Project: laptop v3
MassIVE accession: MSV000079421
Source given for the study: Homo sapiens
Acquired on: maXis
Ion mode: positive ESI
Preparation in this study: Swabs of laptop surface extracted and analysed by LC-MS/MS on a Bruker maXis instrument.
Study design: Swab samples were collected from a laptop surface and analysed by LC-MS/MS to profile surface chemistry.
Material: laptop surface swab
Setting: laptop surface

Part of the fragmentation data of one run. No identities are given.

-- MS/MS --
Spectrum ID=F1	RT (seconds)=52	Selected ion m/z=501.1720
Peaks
- 95.027 | 304
- 101.895 | 365
- 147.045 | 378
- 157.091 | 365
- 167.090 | 338
- 169.044 | 344
- 185.013 | 311
- 185.056 | 338
- 198.977 | 358
- 211.068 | 338
- 215.058 | 378
- 237.077 | 324
- 239.090 | 351
- 240.063 | 358
- 243.085 | 331
- 249.153 | 311
- 261.107 | 696
- 279.103 | 351
- 283.121 | 318
- 288.131 | 372
- 290.099 | 392
- 320.193 | 331
- 325.092 | 527
- 338.104 | 372
- 340.984 | 304
- 341.088 | 1000
- 356.115 | 331
- 365.133 | 953

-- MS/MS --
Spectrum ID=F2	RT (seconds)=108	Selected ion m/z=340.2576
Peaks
- 56.914 | 95
- 95.958 | 88
- 105.031 | 208
- 110.093 | 81
- 111.080 | 90
- 118.045 | 125
- 120.993 | 78
- 126.126 | 120
- 135.078 | 90
- 154.910 | 98
- 155.043 | 66
- 155.061 | 78
- 157.992 | 103
- 163.078 | 90
- 165.093 | 110
- 181.053 | 115
- 181.079 | 240
- 183.099 | 1000
- 184.116 | 125
- 193.006 | 125
- 203.051 | 81
- 215.036 | 78
- 218.050 | 115
- 221.082 | 125
- 223.098 | 105
- 225.110 | 59
- 255.031 | 93
- 267.047 | 90

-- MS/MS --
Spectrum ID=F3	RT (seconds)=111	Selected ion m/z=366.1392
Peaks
- 101.008 | 375
- 111.013 | 404
- 122.101 | 471
- 139.073 | 461
- 147.113 | 491
- 160.989 | 481
- 181.086 | 654
- 182.063 | 519
- 183.098 | 933
- 184.102 | 385
- 203.063 | 471
- 204.061 | 491
- 205.080 | 433
- 207.096 | 356
- 209.078 | 1000
- 209.138 | 394
- 229.039 | 365
- 233.080 | 375
- 236.068 | 471
- 236.095 | 519
- 242.856 | 394
- 244.097 | 413
- 245.067 | 394
- 246.071 | 471
- 251.015 | 365
- 277.133 | 587
- 283.139 | 471
- 345.150 | 356

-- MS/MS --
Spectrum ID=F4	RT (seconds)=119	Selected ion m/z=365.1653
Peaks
- 113.135 | 580
- 163.089 | 477
- 163.147 | 477
- 165.088 | 500
- 167.049 | 545
- 169.060 | 603
- 172.075 | 477
- 181.082 | 511
- 183.097 | 989
- 185.963 | 534
- 195.062 | 591
- 200.090 | 648
- 205.085 | 591
- 205.129 | 1000
- 206.066 | 534
- 207.066 | 784
- 227.057 | 489
- 232.004 | 614
- 250.086 | 557
- 251.102 | 830
- 257.046 | 625
- 263.085 | 545
- 281.027 | 682
- 291.133 | 580
- 309.037 | 489
- 317.183 | 500
- 326.016 | 625
- 363.209 | 795

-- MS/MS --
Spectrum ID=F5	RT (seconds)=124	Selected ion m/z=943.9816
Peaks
- 232.152 | 80
- 243.088 | 127
- 291.086 | 100
- 349.043 | 100
- 379.014 | 90
- 397.147 | 117
- 413.140 | 117
- 415.062 | 75
- 451.158 | 95
- 453.506 | 93
- 502.164 | 117
- 541.091 | 125
- 558.031 | 150
- 576.001 | 88
- 608.867 | 110
- 608.975 | 75
- 676.177 | 75
- 691.156 | 78
- 699.073 | 117
- 699.220 | 78
- 711.908 | 88
- 742.179 | 115
- 804.490 | 110
- 846.006 | 85
- 909.908 | 95
- 925.166 | 75
- 935.306 | 100
- 943.993 | 1000

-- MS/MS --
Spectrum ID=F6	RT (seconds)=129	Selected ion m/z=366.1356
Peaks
- 107.047 | 649
- 115.053 | 519
- 133.032 | 558
- 167.075 | 649
- 169.093 | 623
- 181.086 | 545
- 182.083 | 623
- 191.064 | 623
- 207.087 | 519
- 209.077 | 675
- 210.073 | 675
- 211.094 | 519
- 224.094 | 519
- 225.105 | 597
- 234.108 | 545
- 236.041 | 506
- 237.105 | 610
- 238.101 | 545
- 242.178 | 688
- 254.001 | 519
- 263.062 | 545
- 268.000 | 663
- 279.110 | 545
- 300.008 | 831
- 308.115 | 701
- 319.148 | 532
- 348.253 | 663
- 366.137 | 1000

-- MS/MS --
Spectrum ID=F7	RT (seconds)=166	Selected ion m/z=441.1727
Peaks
- 107.055 | 126
- 123.043 | 145
- 123.058 | 114
- 123.084 | 114
- 124.881 | 136
- 125.054 | 114
- 132.080 | 114
- 137.067 | 122
- 139.072 | 114
- 151.044 | 155
- 152.040 | 126
- 159.033 | 116
- 160.081 | 114
- 172.050 | 112
- 176.041 | 120
- 215.135 | 167
- 219.059 | 209
- 221.023 | 130
- 241.139 | 161
- 243.120 | 118
- 250.118 | 200
- 253.140 | 182
- 255.124 | 172
- 259.076 | 159
- 279.120 | 134
- 293.112 | 141
- 438.244 | 215
- 441.173 | 1000

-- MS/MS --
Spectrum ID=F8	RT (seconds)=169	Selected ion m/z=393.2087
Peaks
- 109.040 | 49
- 120.044 | 55
- 121.028 | 43
- 126.057 | 49
- 149.026 | 59
- 150.065 | 50
- 151.041 | 52
- 152.044 | 44
- 157.071 | 50
- 159.078 | 43
- 165.049 | 57
- 169.067 | 47
- 183.009 | 44
- 209.078 | 186
- 214.006 | 44
- 220.099 | 47
- 234.114 | 48
- 237.056 | 44
- 240.821 | 48
- 262.031 | 51
- 264.076 | 50
- 274.066 | 44
- 277.070 | 51
- 277.166 | 45
- 327.036 | 44
- 328.080 | 44
- 391.099 | 47
- 393.210 | 1000

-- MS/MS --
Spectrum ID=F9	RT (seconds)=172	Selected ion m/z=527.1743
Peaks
- 141.039 | 116
- 153.020 | 109
- 163.041 | 120
- 167.068 | 144
- 169.091 | 141
- 181.054 | 111
- 194.047 | 111
- 198.095 | 107
- 208.118 | 111
- 211.121 | 115
- 262.118 | 116
- 265.099 | 111
- 265.139 | 198
- 266.130 | 141
- 267.121 | 163
- 267.150 | 172
- 268.158 | 118
- 269.145 | 124
- 281.107 | 157
- 281.134 | 429
- 283.117 | 115
- 283.151 | 1000
- 284.144 | 133
- 284.164 | 196
- 293.102 | 116
- 297.174 | 174
- 525.287 | 806
- 527.171 | 325

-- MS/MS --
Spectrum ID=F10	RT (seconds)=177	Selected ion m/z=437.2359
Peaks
- 95.049 | 30
- 98.976 | 27
- 105.070 | 34
- 115.049 | 44
- 123.040 | 28
- 139.040 | 47
- 141.029 | 29
- 167.075 | 38
- 177.015 | 35
- 179.113 | 42
- 181.053 | 46
- 181.101 | 29
- 188.142 | 27
- 191.077 | 33
- 192.081 | 29
- 206.064 | 28
- 207.009 | 30
- 209.049 | 27
- 222.994 | 29
- 225.118 | 38
- 251.127 | 77
- 253.142 | 39
- 267.155 | 36
- 292.186 | 29
- 317.084 | 28
- 409.229 | 29
- 435.220 | 69
- 437.236 | 1000

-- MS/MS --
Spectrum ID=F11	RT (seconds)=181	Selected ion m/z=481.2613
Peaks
- 91.049 | 24
- 137.059 | 75
- 161.058 | 27
- 182.071 | 31
- 183.080 | 25
- 189.091 | 30
- 194.072 | 35
- 209.057 | 22
- 210.066 | 33
- 212.082 | 21
- 215.043 | 25
- 222.065 | 34
- 237.091 | 31
- 250.066 | 22
- 251.124 | 21
- 253.143 | 36
- 265.087 | 44
- 266.091 | 22
- 267.155 | 65
- 271.087 | 23
- 271.120 | 23
- 279.086 | 22
- 282.088 | 30
- 283.152 | 50
- 285.110 | 21
- 297.121 | 24
- 307.112 | 32
- 481.262 | 1000

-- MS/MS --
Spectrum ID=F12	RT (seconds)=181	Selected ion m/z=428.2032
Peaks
- 104.103 | 146
- 108.043 | 97
- 110.975 | 87
- 124.999 | 245
- 129.077 | 81
- 138.090 | 86
- 139.073 | 84
- 143.086 | 80
- 160.993 | 80
- 164.114 | 80
- 166.059 | 118
- 173.054 | 139
- 173.088 | 93
- 176.068 | 80
- 181.043 | 92
- 184.074 | 1000
- 188.072 | 81
- 201.084 | 137
- 207.038 | 87
- 219.092 | 83
- 229.093 | 81
- 233.114 | 105
- 245.137 | 93
- 249.125 | 83
- 251.087 | 126
- 293.105 | 83
- 323.172 | 86
- 327.159 | 111

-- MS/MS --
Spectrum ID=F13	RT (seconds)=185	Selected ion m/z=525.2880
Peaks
- 105.073 | 35
- 137.058 | 39
- 149.062 | 30
- 151.039 | 33
- 167.069 | 44
- 175.075 | 26
- 181.050 | 67
- 182.055 | 35
- 189.091 | 27
- 211.077 | 28
- 219.103 | 83
- 220.106 | 33
- 265.142 | 26
- 266.080 | 43
- 267.158 | 57
- 281.134 | 92
- 283.151 | 35
- 291.117 | 26
- 295.129 | 30
- 307.114 | 38
- 309.163 | 26
- 311.184 | 25
- 349.129 | 24
- 349.196 | 28
- 353.158 | 36
- 479.233 | 27
- 505.229 | 31
- 525.286 | 1000

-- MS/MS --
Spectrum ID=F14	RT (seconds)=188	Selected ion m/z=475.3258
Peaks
- 116.058 | 54
- 139.118 | 58
- 145.113 | 63
- 153.054 | 76
- 169.054 | 58
- 181.048 | 157
- 199.100 | 59
- 205.117 | 58
- 207.099 | 70
- 211.076 | 61
- 219.804 | 56
- 223.077 | 64
- 228.092 | 68
- 237.090 | 101
- 244.141 | 55
- 245.173 | 63
- 247.742 | 68
- 250.110 | 57
- 261.114 | 63
- 267.159 | 80
- 275.091 | 66
- 277.106 | 84
- 279.138 | 84
- 285.068 | 62
- 300.925 | 61
- 333.088 | 55
- 445.155 | 68
- 475.325 | 1000

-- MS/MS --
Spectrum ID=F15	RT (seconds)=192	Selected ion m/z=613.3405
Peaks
- 125.092 | 23
- 140.048 | 27
- 142.025 | 32
- 165.032 | 21
- 181.048 | 303
- 183.055 | 27
- 236.138 | 25
- 248.123 | 27
- 249.087 | 21
- 277.091 | 34
- 297.107 | 21
- 311.138 | 23
- 323.050 | 24
- 325.091 | 40
- 326.203 | 24
- 328.898 | 24
- 349.163 | 25
- 351.173 | 69
- 353.162 | 62
- 353.190 | 62
- 354.193 | 23
- 355.209 | 21
- 367.215 | 29
- 368.201 | 34
- 369.221 | 33
- 370.221 | 24
- 611.305 | 23
- 613.341 | 1000

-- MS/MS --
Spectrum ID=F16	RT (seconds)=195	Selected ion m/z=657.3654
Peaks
- 93.991 | 19
- 109.062 | 19
- 115.044 | 30
- 131.083 | 19
- 133.057 | 34
- 137.059 | 31
- 151.039 | 53
- 152.046 | 31
- 159.079 | 22
- 181.051 | 175
- 187.030 | 23
- 197.037 | 19
- 267.155 | 43
- 279.153 | 19
- 279.196 | 19
- 321.141 | 19
- 325.092 | 24
- 365.201 | 30
- 369.183 | 20
- 371.135 | 44
- 372.134 | 26
- 383.219 | 21
- 392.204 | 23
- 395.167 | 24
- 410.226 | 20
- 432.091 | 20
- 637.227 | 27
- 657.366 | 1000

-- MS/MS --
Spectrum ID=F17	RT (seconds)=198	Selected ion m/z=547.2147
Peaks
- 103.048 | 96
- 105.069 | 59
- 125.061 | 55
- 143.934 | 56
- 151.042 | 94
- 158.996 | 64
- 160.995 | 62
- 163.117 | 73
- 168.138 | 53
- 172.106 | 57
- 181.119 | 57
- 210.059 | 68
- 211.041 | 68
- 248.129 | 68
- 259.102 | 64
- 261.857 | 56
- 267.157 | 311
- 271.154 | 56
- 273.078 | 57
- 281.105 | 55
- 293.132 | 104
- 301.106 | 93
- 303.132 | 59
- 305.133 | 141
- 307.156 | 79
- 323.195 | 60
- 385.127 | 56
- 547.213 | 1000

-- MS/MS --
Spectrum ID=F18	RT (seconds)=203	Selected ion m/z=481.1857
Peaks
- 94.040 | 113
- 122.035 | 350
- 137.059 | 1000
- 138.066 | 134
- 151.039 | 116
- 161.062 | 155
- 165.070 | 283
- 178.084 | 113
- 181.056 | 125
- 182.069 | 132
- 194.070 | 146
- 210.065 | 114
- 222.068 | 219
- 225.085 | 151
- 237.089 | 155
- 252.074 | 206
- 253.084 | 173
- 259.099 | 170
- 265.085 | 411
- 265.135 | 188
- 267.101 | 307
- 285.112 | 185
- 294.164 | 124
- 297.115 | 290
- 311.109 | 135
- 329.114 | 113
- 361.138 | 116
- 479.279 | 253

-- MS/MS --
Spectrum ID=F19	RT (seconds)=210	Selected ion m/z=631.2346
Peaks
- 95.050 | 55
- 105.074 | 60
- 107.050 | 81
- 107.088 | 60
- 111.078 | 56
- 117.069 | 60
- 123.076 | 58
- 137.058 | 51
- 149.063 | 60
- 151.038 | 48
- 161.094 | 53
- 181.047 | 92
- 195.117 | 57
- 209.082 | 82
- 213.127 | 57
- 221.080 | 64
- 267.177 | 60
- 268.076 | 57
- 280.120 | 48
- 307.156 | 80
- 321.170 | 87
- 335.147 | 93
- 347.141 | 66
- 349.174 | 50
- 351.174 | 142
- 365.186 | 85
- 629.349 | 62
- 631.234 | 1000

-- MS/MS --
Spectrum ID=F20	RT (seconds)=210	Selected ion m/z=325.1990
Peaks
- 60.889 | 123
- 93.075 | 123
- 98.018 | 105
- 113.040 | 109
- 115.057 | 107
- 115.076 | 107
- 118.076 | 109
- 123.086 | 121
- 125.036 | 117
- 129.069 | 162
- 136.082 | 105
- 145.098 | 142
- 147.085 | 158
- 151.077 | 152
- 173.085 | 109
- 176.076 | 111
- 185.103 | 129
- 186.104 | 123
- 193.114 | 115
- 201.087 | 105
- 219.067 | 117
- 247.085 | 119
- 288.198 | 152
- 305.169 | 168
- 307.173 | 123
- 323.149 | 181
- 323.182 | 144
- 325.198 | 1000

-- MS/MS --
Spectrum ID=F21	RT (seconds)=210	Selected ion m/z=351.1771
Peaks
- 100.056 | 70
- 107.048 | 92
- 121.044 | 114
- 131.083 | 67
- 133.066 | 80
- 146.075 | 79
- 147.122 | 67
- 149.085 | 74
- 160.133 | 67
- 165.070 | 65
- 179.090 | 68
- 187.068 | 70
- 192.071 | 67
- 195.092 | 70
- 205.079 | 71
- 206.097 | 71
- 217.106 | 79
- 225.083 | 72
- 240.272 | 65
- 247.101 | 104
- 264.075 | 67
- 297.320 | 65
- 307.187 | 65
- 320.966 | 82
- 335.172 | 107
- 335.218 | 92
- 349.162 | 191
- 351.176 | 1000

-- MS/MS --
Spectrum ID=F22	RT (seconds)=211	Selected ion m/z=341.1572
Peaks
- 45.040 | 143
- 67.992 | 175
- 93.045 | 148
- 105.067 | 226
- 107.059 | 126
- 115.059 | 124
- 119.083 | 138
- 125.063 | 143
- 136.085 | 136
- 140.048 | 284
- 143.091 | 197
- 151.075 | 201
- 153.053 | 277
- 156.172 | 124
- 178.063 | 141
- 181.051 | 1000
- 191.030 | 158
- 191.095 | 134
- 195.117 | 126
- 205.182 | 131
- 211.086 | 136
- 223.068 | 136
- 243.032 | 148
- 269.137 | 136
- 280.027 | 126
- 300.080 | 129
- 321.184 | 126
- 339.178 | 252

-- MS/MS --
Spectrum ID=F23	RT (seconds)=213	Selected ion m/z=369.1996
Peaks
- 84.054 | 63
- 97.068 | 67
- 105.034 | 62
- 105.068 | 134
- 107.048 | 61
- 107.090 | 63
- 129.072 | 104
- 145.072 | 71
- 146.063 | 67
- 151.034 | 62
- 153.068 | 77
- 165.087 | 86
- 178.937 | 63
- 183.115 | 63
- 185.116 | 280
- 193.095 | 67
- 194.071 | 67
- 206.163 | 64
- 225.104 | 68
- 231.135 | 79
- 251.126 | 169
- 275.170 | 64
- 278.154 | 98
- 297.142 | 63
- 323.178 | 69
- 349.198 | 438
- 350.197 | 75
- 367.208 | 1000

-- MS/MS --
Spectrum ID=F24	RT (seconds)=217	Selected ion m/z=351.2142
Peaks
- 91.049 | 49
- 91.062 | 50
- 97.121 | 65
- 105.067 | 47
- 133.098 | 46
- 146.097 | 54
- 147.115 | 56
- 154.065 | 49
- 158.072 | 57
- 164.075 | 50
- 165.075 | 47
- 167.103 | 48
- 170.074 | 46
- 170.183 | 60
- 174.113 | 46
- 180.109 | 48
- 188.150 | 47
- 196.090 | 48
- 203.085 | 48
- 232.140 | 47
- 251.118 | 73
- 277.159 | 54
- 293.177 | 73
- 333.203 | 94
- 334.217 | 62
- 349.167 | 139
- 349.199 | 123
- 351.212 | 1000

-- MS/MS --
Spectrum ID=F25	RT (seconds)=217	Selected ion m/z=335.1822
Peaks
- 91.057 | 163
- 105.028 | 144
- 120.092 | 149
- 127.052 | 158
- 134.059 | 155
- 139.038 | 169
- 145.077 | 141
- 152.050 | 132
- 158.067 | 161
- 160.988 | 135
- 163.040 | 152
- 175.098 | 135
- 180.088 | 189
- 183.040 | 158
- 187.085 | 138
- 191.052 | 149
- 192.095 | 189
- 205.128 | 155
- 217.134 | 144
- 218.121 | 132
- 221.094 | 138
- 261.088 | 214
- 296.187 | 138
- 308.090 | 135
- 319.187 | 279
- 333.176 | 169
- 333.244 | 141
- 335.181 | 1000

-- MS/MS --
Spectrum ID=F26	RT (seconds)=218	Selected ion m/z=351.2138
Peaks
- 95.056 | 104
- 95.089 | 101
- 103.052 | 84
- 137.073 | 87
- 137.999 | 89
- 146.898 | 91
- 157.101 | 117
- 159.081 | 94
- 169.096 | 87
- 171.082 | 94
- 174.099 | 84
- 189.823 | 89
- 195.876 | 102
- 203.104 | 89
- 215.154 | 111
- 223.108 | 84
- 235.094 | 295
- 236.097 | 134
- 237.117 | 86
- 247.074 | 89
- 293.171 | 158
- 319.151 | 91
- 333.202 | 138
- 335.176 | 101
- 339.268 | 97
- 349.163 | 171
- 349.189 | 255
- 351.211 | 1000

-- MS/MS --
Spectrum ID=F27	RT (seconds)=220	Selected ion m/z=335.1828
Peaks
- 50.066 | 145
- 93.085 | 140
- 95.085 | 158
- 104.060 | 127
- 107.082 | 119
- 119.050 | 140
- 121.063 | 171
- 132.086 | 129
- 134.063 | 132
- 144.085 | 132
- 148.125 | 129
- 149.015 | 137
- 151.024 | 121
- 153.094 | 142
- 167.070 | 217
- 169.085 | 119
- 171.090 | 140
- 180.083 | 134
- 181.044 | 124
- 196.049 | 140
- 196.101 | 121
- 199.087 | 121
- 207.061 | 124
- 289.104 | 119
- 291.164 | 134
- 333.138 | 124
- 333.176 | 121
- 335.181 | 1000

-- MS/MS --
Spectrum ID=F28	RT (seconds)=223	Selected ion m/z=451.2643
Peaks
- 105.069 | 117
- 109.064 | 121
- 111.078 | 92
- 117.070 | 92
- 121.058 | 129
- 133.105 | 103
- 161.096 | 143
- 214.122 | 95
- 232.082 | 101
- 249.146 | 120
- 250.154 | 106
- 267.162 | 225
- 269.099 | 129
- 295.161 | 115
- 308.150 | 101
- 309.130 | 107
- 335.143 | 118
- 335.179 | 131
- 336.158 | 112
- 352.175 | 128
- 363.171 | 128
- 391.204 | 107
- 425.695 | 93
- 433.254 | 176
- 435.266 | 227
- 448.922 | 96
- 449.253 | 196
- 451.264 | 1000

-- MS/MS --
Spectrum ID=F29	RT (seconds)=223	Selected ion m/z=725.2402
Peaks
- 91.053 | 271
- 117.069 | 260
- 121.059 | 251
- 131.086 | 391
- 135.077 | 215
- 137.062 | 232
- 149.097 | 243
- 167.079 | 262
- 175.112 | 277
- 180.107 | 221
- 183.078 | 257
- 195.115 | 293
- 229.113 | 249
- 247.129 | 226
- 265.088 | 293
- 273.158 | 265
- 323.141 | 277
- 335.141 | 246
- 339.081 | 229
- 365.193 | 221
- 381.221 | 282
- 393.221 | 246
- 395.204 | 221
- 409.212 | 232
- 411.239 | 279
- 425.207 | 288
- 723.353 | 229
- 725.247 | 1000

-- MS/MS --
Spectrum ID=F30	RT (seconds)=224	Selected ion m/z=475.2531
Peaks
- 107.084 | 198
- 121.127 | 136
- 147.040 | 102
- 159.083 | 104
- 161.101 | 106
- 169.101 | 106
- 171.022 | 125
- 188.112 | 144
- 194.132 | 115
- 213.116 | 140
- 238.021 | 102
- 239.105 | 102
- 249.143 | 177
- 254.127 | 106
- 277.103 | 129
- 279.182 | 113
- 280.070 | 117
- 285.096 | 117
- 287.090 | 104
- 309.166 | 106
- 313.077 | 106
- 323.210 | 123
- 329.193 | 272
- 335.179 | 129
- 347.277 | 107
- 388.213 | 104
- 473.231 | 328
- 475.247 | 1000
